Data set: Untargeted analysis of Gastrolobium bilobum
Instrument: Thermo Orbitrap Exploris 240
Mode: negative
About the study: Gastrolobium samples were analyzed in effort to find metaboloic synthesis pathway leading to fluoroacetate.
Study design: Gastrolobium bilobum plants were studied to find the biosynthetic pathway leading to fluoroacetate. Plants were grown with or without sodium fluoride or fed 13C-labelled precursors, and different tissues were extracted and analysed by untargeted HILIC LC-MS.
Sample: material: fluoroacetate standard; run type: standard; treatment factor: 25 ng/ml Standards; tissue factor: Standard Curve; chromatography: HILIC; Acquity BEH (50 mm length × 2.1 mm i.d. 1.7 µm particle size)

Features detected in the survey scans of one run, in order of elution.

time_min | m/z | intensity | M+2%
2.43 | 79.0176 | 4.1e4 | -
2.43 | 395.8934 | 3.4e4 | -
2.43 | 397.8895 | 3.0e4 | -
2.43 | 229.9372 | 2.4e4 | -
2.43 | 176.8174 | 3.2e4 | -
2.43 | 84.9907 | 2.7e4 | -
2.43 | 223.7981 | 2.7e4 | -
2.43 | 332.9219 | 2.6e4 | -
2.43 | 68.9959 | 6.8e4 | -
2.43 | 329.9019 | 3.6e4 | -
2.43 | 316.9480 | 1.6e5 | -
2.43 | 157.8719 | 7.1e4 | -
2.44 | 232.7639 | 2.0e5 | -
2.44 | 234.7614 | 1.4e5 | -
2.44 | 145.0394 | 2.8e4 | -
2.44 | 153.9000 | 2.6e4 | -
2.44 | 376.8125 | 2.5e4 | -
2.44 | 310.9309 | 7.4e4 | -
2.44 | 237.8713 | 2.3e4 | -
2.45 | 203.0744 | 3.0e4 | -
2.45 | 392.8956 | 2.4e4 | -
2.45 | 180.9730 | 1.7e5 | -
2.45 | 68.9958 | 6.8e4 | -
2.45 | 146.0346 | 6.3e4 | -
2.45 | 316.8746 | 5.3e4 | -
2.45 | 163.0249 | 3.7e4 | -
2.45 | 189.9315 | 1.7e5 | -
2.45 | 230.7663 | 1.3e5 | -
2.45 | 446.9056 | 3.5e4 | -
2.46 | 325.9067 | 7.4e4 | -
2.46 | 393.8938 | 5.7e4 | -
2.46 | 335.8619 | 5.1e4 | -
2.46 | 96.0203 | 3.7e4 | -
2.46 | 138.8601 | 1.1e5 | -
2.46 | 462.8783 | 7.0e4 | -
2.46 | 343.8939 | 2.5e4 | -
2.46 | 248.9605 | 2.5e5 | -
2.46 | 257.9190 | 7.0e4 | -
2.46 | 236.7590 | 6.6e4 | -
2.46 | 388.8739 | 5.7e4 | -
2.46 | 385.8442 | 3.6e4 | -
2.46 | 473.8360 | 2.9e4 | -
2.46 | 101.9809 | 4.2e4 | -
2.46 | 410.8646 | 3.7e4 | -
2.46 | 164.9570 | 3.5e4 | -
2.46 | 256.9207 | 3.5e4 | -
2.46 | 190.8424 | 3.4e4 | -
2.46 | 271.1663 | 3.1e4 | -
2.47 | 155.8742 | 1.1e5 | -
2.47 | 247.9600 | 8.2e4 | -
2.47 | 378.9184 | 6.8e4 | -
2.47 | 145.9418 | 4.9e4 | -
2.47 | 262.9762 | 3.0e4 | -
2.47 | 168.9894 | 2.8e4 | -
2.47 | 199.0068 | 2.8e4 | -
2.47 | 472.8337 | 1.0e5 | -
2.47 | 404.8461 | 8.0e4 | -
2.47 | 68.9959 | 7.6e4 | -
2.47 | 320.8865 | 7.5e4 | -
2.47 | 384.9354 | 5.5e4 | -
2.47 | 182.9803 | 5.4e4 | -
2.47 | 384.8464 | 2.9e4 | -
2.47 | 332.8698 | 2.8e4 | -
2.47 | 340.8358 | 4.8e4 | -
2.47 | 540.8213 | 4.7e4 | -
2.47 | 530.8657 | 3.1e4 | -
2.47 | 327.9063 | 2.7e4 | -
2.47 | 197.9631 | 2.3e5 | -
2.47 | 456.8612 | 4.6e4 | -
2.47 | 471.8367 | 4.4e4 | -
2.48 | 242.9436 | 1.3e5 | -
2.48 | 408.8234 | 4.9e4 | -
2.48 | 376.8120 | 3.8e4 | -
2.48 | 524.8485 | 3.7e4 | -
2.48 | 164.9286 | 3.7e4 | -
2.48 | 182.9781 | 6.8e4 | -
2.48 | 79.0176 | 3.9e4 | -
2.48 | 440.8839 | 8.9e4 | -
2.48 | 121.0394 | 2.8e4 | -
2.48 | 203.0744 | 2.6e4 | -
2.48 | 362.9407 | 7.8e4 | -
2.48 | 311.9436 | 3.1e4 | -
2.49 | 294.9535 | 1.7e5 | 16
2.49 | 306.9385 | 3.8e4 | -
2.49 | 408.9339 | 1.0e5 | -
2.49 | 243.9561 | 8.3e4 | -
2.49 | 486.8768 | 5.2e4 | -
2.49 | 293.8833 | 4.4e4 | -
2.49 | 229.8741 | 4.2e4 | -
2.49 | 356.8893 | 3.6e4 | -
2.49 | 275.9060 | 3.5e4 | -
2.49 | 320.9022 | 3.3e4 | -
2.49 | 173.9262 | 2.8e4 | -
2.49 | 424.9098 | 2.6e4 | -
2.49 | 340.9463 | 1.4e5 | -
2.49 | 175.9687 | 1.2e5 | -
2.49 | 386.9395 | 1.1e5 | 59
2.49 | 303.9120 | 1.1e5 | -
2.49 | 190.8883 | 8.1e4 | -
2.49 | 225.8973 | 7.8e4 | -
2.49 | 100.9050 | 6.8e4 | -
2.49 | 232.9320 | 5.9e4 | -
2.49 | 322.9413 | 4.2e4 | -
2.49 | 178.9043 | 3.8e4 | -
2.49 | 184.8897 | 3.6e4 | -
2.49 | 311.8701 | 3.6e4 | -
2.49 | 508.8708 | 3.6e4 | -
2.49 | 215.8685 | 3.0e4 | -
2.49 | 190.8424 | 2.7e4 | -
2.49 | 136.9098 | 2.1e5 | -
2.49 | 321.8990 | 1.7e5 | 18
2.49 | 418.8894 | 1.1e5 | 43
2.49 | 288.9365 | 9.2e4 | -
2.49 | 246.9597 | 6.7e4 | -
2.49 | 374.8952 | 4.8e4 | -
2.49 | 262.9302 | 4.6e4 | -
2.49 | 122.0235 | 3.2e4 | -
2.49 | 410.9318 | 3.0e4 | -
2.49 | 203.0739 | 2.3e4 | -
2.50 | 182.8967 | 1.9e5 | -
2.50 | 354.8912 | 1.4e5 | -
2.50 | 326.8301 | 1.4e5 | -
2.50 | 130.9836 | 1.4e5 | -
2.50 | 372.8963 | 1.2e5 | -
2.50 | 302.9135 | 7.6e4 | -
2.50 | 285.9085 | 6.8e4 | -
2.50 | 275.8797 | 4.7e4 | -
2.50 | 344.8626 | 2.8e4 | -
2.50 | 229.9372 | 2.5e4 | -
2.50 | 162.8935 | 5.4e4 | -
2.50 | 102.9021 | 3.9e4 | -
2.50 | 161.8941 | 2.5e4 | -
2.50 | 346.9029 | 5.8e4 | -
2.50 | 335.8912 | 3.9e4 | -
2.50 | 392.8933 | 2.7e4 | -
2.50 | 164.8361 | 1.2e5 | -
2.50 | 310.8653 | 8.1e4 | -
2.50 | 218.9653 | 6.9e4 | -
2.50 | 300.9099 | 5.4e4 | -
2.50 | 186.9295 | 4.7e4 | -
2.50 | 170.8333 | 4.5e4 | -
2.50 | 186.8879 | 4.5e4 | -
2.50 | 163.8820 | 2.7e4 | -
2.50 | 265.8509 | 2.7e4 | -
2.50 | 216.9095 | 1.7e5 | -
2.50 | 232.9224 | 1.2e5 | -
2.50 | 159.8868 | 1.0e5 | -
2.50 | 262.9025 | 8.7e4 | -
2.50 | 210.9404 | 8.5e4 | -
2.50 | 80.9748 | 7.8e4 | -
2.50 | 278.9153 | 6.4e4 | -
2.50 | 384.8096 | 5.1e4 | -
2.50 | 188.8876 | 4.6e4 | -
2.50 | 240.8708 | 4.4e4 | -
2.50 | 168.8362 | 3.7e4 | -
2.50 | 238.8701 | 3.1e4 | -
2.50 | 325.8621 | 2.8e4 | -
2.50 | 362.8271 | 2.8e4 | -
2.51 | 98.9559 | 7.7e4 | -
2.51 | 284.8844 | 5.5e4 | -
2.51 | 294.8523 | 5.1e4 | -
2.51 | 336.8463 | 4.6e4 | -
2.51 | 330.8772 | 4.3e4 | -
2.51 | 306.8665 | 3.9e4 | -
2.51 | 156.8948 | 3.8e4 | -
2.51 | 192.8903 | 3.6e4 | -
2.51 | 237.8713 | 3.5e4 | -
2.51 | 197.8522 | 3.1e4 | -
2.51 | 141.8681 | 2.7e4 | -
2.51 | 164.9350 | 6.6e4 | -
2.51 | 164.9476 | 5.8e4 | -
2.51 | 159.8938 | 4.8e4 | -
2.51 | 210.8977 | 3.5e4 | -
2.51 | 238.8915 | 3.2e4 | -
2.51 | 214.8799 | 1.7e5 | -
2.51 | 196.8848 | 1.3e5 | -
2.51 | 68.0016 | 1.1e5 | -
2.51 | 264.8724 | 9.2e4 | -
2.51 | 191.8552 | 5.5e4 | -
2.51 | 216.8771 | 5.3e4 | -
2.51 | 270.8288 | 5.0e4 | -
2.51 | 346.9783 | 3.9e4 | -
2.51 | 185.8657 | 3.6e4 | -
2.51 | 452.7961 | 3.1e4 | -
2.51 | 161.8845 | 7.6e4 | -
2.51 | 342.8151 | 3.9e4 | -
2.51 | 110.9338 | 3.9e4 | -
2.51 | 410.8022 | 3.4e4 | -
2.51 | 234.8721 | 3.3e4 | -
2.52 | 378.8528 | 5.4e4 | -
2.52 | 195.8945 | 4.9e4 | -
2.52 | 126.9050 | 4.8e4 | -
2.52 | 239.9031 | 3.7e4 | -
2.52 | 227.9673 | 3.5e4 | -
2.52 | 446.8402 | 3.0e4 | -
2.52 | 123.9020 | 2.6e4 | -
2.52 | 190.9239 | 2.4e4 | -
2.52 | 408.9338 | 2.7e4 | -
2.52 | 173.9262 | 2.3e4 | -
2.52 | 294.8800 | 1.2e5 | -
2.52 | 321.8991 | 8.2e4 | -
2.52 | 108.9356 | 6.9e4 | -
2.52 | 182.9773 | 6.8e4 | -
2.52 | 180.8621 | 3.0e4 | -
2.52 | 112.0153 | 2.8e4 | -
2.53 | 175.9687 | 3.8e4 | -
2.53 | 394.8303 | 2.8e4 | -
2.53 | 183.0036 | 2.4e4 | -
2.53 | 153.8999 | 1.2e5 | -
2.53 | 362.9409 | 4.4e4 | -
2.53 | 326.8420 | 3.5e4 | -
2.53 | 294.9535 | 8.4e4 | -
2.53 | 289.9490 | 3.8e4 | -
2.53 | 299.9192 | 3.2e4 | -
2.53 | 190.8424 | 2.8e4 | -
2.53 | 174.8649 | 8.0e4 | -
2.53 | 332.8598 | 4.8e4 | -
2.53 | 295.8814 | 2.4e4 | -
2.54 | 354.8912 | 9.6e4 | -
2.54 | 534.8046 | 3.2e4 | -
2.54 | 296.8772 | 7.1e4 | -
2.54 | 68.9959 | 6.8e4 | -
2.54 | 288.9365 | 1.1e5 | -
2.54 | 302.9136 | 3.8e4 | -
2.54 | 388.8409 | 2.8e4 | -
2.54 | 175.9595 | 2.8e4 | -
2.54 | 243.9560 | 2.5e4 | -
2.54 | 228.9636 | 3.9e4 | -
2.54 | 271.1663 | 2.6e4 | -
2.55 | 134.9145 | 3.2e4 | -
2.55 | 68.9959 | 7.7e4 | -
2.55 | 384.8459 | 5.1e4 | -
2.55 | 164.9286 | 2.9e4 | -
2.55 | 256.9208 | 2.7e4 | -
2.55 | 376.8124 | 5.1e4 | -
2.55 | 236.7590 | 4.7e4 | -
2.55 | 134.0472 | 4.4e4 | -
2.55 | 96.0203 | 3.8e4 | -
2.55 | 79.0176 | 3.2e4 | -
2.55 | 121.0394 | 2.9e4 | -
2.55 | 476.7757 | 4.2e4 | -
2.56 | 472.8338 | 1.0e5 | -
2.56 | 247.9599 | 5.3e4 | -
2.56 | 482.7888 | 5.0e4 | -
2.56 | 135.0425 | 3.3e4 | -
2.56 | 194.9244 | 3.1e4 | -
2.56 | 178.8152 | 2.9e4 | -
2.56 | 404.8462 | 1.1e5 | -
2.56 | 394.8907 | 9.9e4 | -
2.56 | 163.0249 | 3.9e4 | -
2.56 | 190.9238 | 3.6e4 | -
2.56 | 540.8216 | 3.2e4 | -
2.56 | 227.0584 | 6.2e4 | -
2.56 | 408.8231 | 4.7e4 | -
2.56 | 387.8421 | 4.0e4 | -
2.56 | 64.9458 | 3.3e4 | -
2.56 | 82.0285 | 3.3e4 | -
2.57 | 129.9758 | 1.1e5 | -
2.57 | 168.9894 | 2.7e4 | -
2.57 | 326.8419 | 2.7e4 | -
2.57 | 194.9887 | 2.3e4 | -
2.57 | 134.0347 | 2.5e4 | -
2.57 | 356.9238 | 4.3e4 | -
2.57 | 248.8999 | 3.3e4 | -
2.57 | 248.9604 | 3.2e4 | -
2.58 | 68.0016 | 1.2e5 | -
2.58 | 183.0022 | 2.5e4 | -
2.58 | 476.7760 | 3.0e4 | -
2.58 | 79.0176 | 2.9e4 | -
2.58 | 275.9061 | 4.8e4 | -
2.58 | 199.0067 | 2.7e4 | -
2.58 | 229.8745 | 2.4e4 | -
2.58 | 227.0528 | 4.7e4 | -
2.59 | 68.9960 | 8.7e4 | -
2.59 | 100.9051 | 8.3e4 | -
2.59 | 182.9803 | 4.8e4 | -
2.59 | 275.8798 | 3.7e4 | -
2.59 | 134.9146 | 3.2e4 | -
2.59 | 164.9284 | 3.1e4 | -
2.59 | 464.8210 | 2.5e4 | -
2.59 | 288.9365 | 1.5e5 | -
2.59 | 227.8944 | 3.7e4 | -
2.60 | 100.9037 | 6.3e4 | -
2.60 | 98.9068 | 2.3e5 | -
2.60 | 144.8944 | 5.5e4 | -
2.60 | 310.8577 | 7.3e4 | -
2.60 | 212.8816 | 4.3e4 | -
2.60 | 147.9421 | 2.8e4 | -
2.60 | 239.9030 | 4.2e4 | -
2.60 | 178.8652 | 3.6e4 | -
2.60 | 234.8323 | 3.4e4 | -
2.60 | 226.8012 | 2.8e4 | -
2.61 | 322.8881 | 4.0e4 | -
2.61 | 210.8977 | 2.8e4 | -
2.61 | 126.8810 | 1.8e5 | -
2.61 | 418.8939 | 4.0e4 | -
2.61 | 132.8711 | 3.4e4 | -
2.61 | 194.9242 | 2.6e4 | -
2.61 | 138.9069 | 9.6e4 | -
2.61 | 203.0743 | 3.1e4 | -
2.61 | 290.9337 | 2.6e4 | -
2.62 | 175.9595 | 1.2e5 | -
2.62 | 82.0285 | 3.4e4 | -
2.62 | 135.0425 | 3.2e4 | -
2.62 | 121.0393 | 2.8e4 | -
2.62 | 203.0753 | 2.4e4 | -
2.62 | 518.8314 | 1.3e5 | -
2.62 | 321.8891 | 5.3e4 | -
2.62 | 226.8012 | 2.8e4 | -
2.62 | 130.8753 | 2.4e4 | -
2.62 | 327.8321 | 3.7e4 | -
2.62 | 191.9284 | 2.7e4 | -
2.63 | 362.8744 | 2.5e4 | -
2.63 | 586.8190 | 5.2e4 | -
2.63 | 324.8801 | 2.6e4 | -
2.63 | 388.8739 | 2.3e5 | -
2.63 | 96.0203 | 4.0e4 | -
2.63 | 290.9340 | 2.7e4 | -
2.63 | 145.0393 | 2.3e4 | -
2.63 | 75.0087 | 1.5e5 | -
2.63 | 316.8012 | 9.5e4 | -
2.63 | 178.9043 | 6.8e4 | -
2.63 | 68.9959 | 6.1e4 | -
2.63 | 164.9283 | 3.5e4 | -
2.63 | 159.8938 | 3.4e4 | -
2.64 | 128.8781 | 1.2e5 | -
2.64 | 192.8903 | 3.7e4 | -
2.64 | 163.0248 | 4.3e4 | -
2.64 | 180.8945 | 3.6e4 | -
2.64 | 134.9146 | 2.9e4 | -
2.64 | 508.8751 | 2.6e4 | -
2.64 | 227.0534 | 4.5e4 | -
2.64 | 564.8282 | 3.2e4 | -
2.64 | 146.9613 | 1.3e5 | -
2.64 | 337.8764 | 5.3e4 | -
2.64 | 79.0176 | 4.4e4 | -
2.64 | 191.9463 | 3.9e4 | -
2.65 | 176.9521 | 4.0e4 | -
2.65 | 112.9992 | 3.2e4 | -
2.65 | 632.8174 | 2.8e4 | -
2.65 | 372.9016 | 2.0e5 | -
2.65 | 142.8966 | 9.8e4 | -
2.65 | 502.8583 | 8.6e4 | -
2.65 | 207.0510 | 5.6e4 | -
2.65 | 176.9603 | 5.3e4 | -
2.65 | 239.9029 | 2.8e4 | -
2.65 | 178.9490 | 9.7e4 | -
2.65 | 168.8755 | 5.0e4 | -
2.65 | 226.9274 | 3.1e4 | -
2.65 | 570.8457 | 4.0e4 | -
2.65 | 378.8453 | 2.7e4 | -
2.66 | 450.8442 | 1.9e5 | -
2.66 | 440.8883 | 9.7e4 | -
2.66 | 580.8015 | 4.7e4 | -
2.66 | 524.8486 | 4.0e4 | -
2.66 | 146.9234 | 2.3e4 | -
2.66 | 378.9183 | 6.0e4 | -
2.66 | 232.9320 | 3.5e4 | -
2.66 | 192.9331 | 2.7e4 | -
2.66 | 434.8709 | 1.2e5 | -
2.66 | 318.8910 | 5.6e4 | -
2.66 | 184.8897 | 4.3e4 | -
2.66 | 180.8943 | 3.2e4 | -
2.66 | 160.8926 | 3.0e4 | -
2.66 | 212.8816 | 2.8e4 | -
2.67 | 160.0377 | 4.2e4 | -
2.67 | 648.7891 | 3.2e4 | -
2.67 | 271.1664 | 2.8e4 | -
2.67 | 134.0346 | 2.3e4 | -
2.67 | 226.9273 | 4.3e4 | -
2.67 | 118.0158 | 3.7e4 | -
2.67 | 229.8741 | 2.6e4 | -
2.67 | 100.9051 | 8.0e4 | -
2.67 | 308.9071 | 2.4e4 | -
2.67 | 68.9959 | 8.1e4 | -
2.67 | 135.0425 | 4.1e4 | -
2.67 | 132.8714 | 3.3e4 | -
2.68 | 152.9786 | 3.0e4 | -
2.68 | 596.7763 | 2.4e4 | -
2.68 | 310.9310 | 1.2e5 | -
2.68 | 92.9201 | 3.1e4 | -
2.68 | 199.0067 | 2.4e4 | -
2.68 | 172.8304 | 2.3e4 | -
2.69 | 324.8796 | 2.7e4 | -
2.69 | 82.9719 | 3.9e4 | -
2.69 | 378.8450 | 2.9e4 | -
2.70 | 387.8425 | 2.8e4 | -
2.70 | 482.7893 | 2.4e4 | -
2.70 | 159.8939 | 2.8e4 | -
2.70 | 466.8164 | 1.6e5 | -
2.70 | 183.0023 | 2.3e4 | -
2.70 | 192.9282 | 3.3e4 | -
2.70 | 356.9239 | 2.7e4 | -
2.71 | 227.0553 | 5.5e4 | -
2.71 | 155.8970 | 5.2e4 | -
2.71 | 172.8304 | 2.3e4 | -
2.71 | 164.9283 | 2.9e4 | -
2.71 | 227.0603 | 5.6e4 | -
2.71 | 346.9783 | 3.2e4 | -
2.71 | 248.9605 | 2.9e4 | -
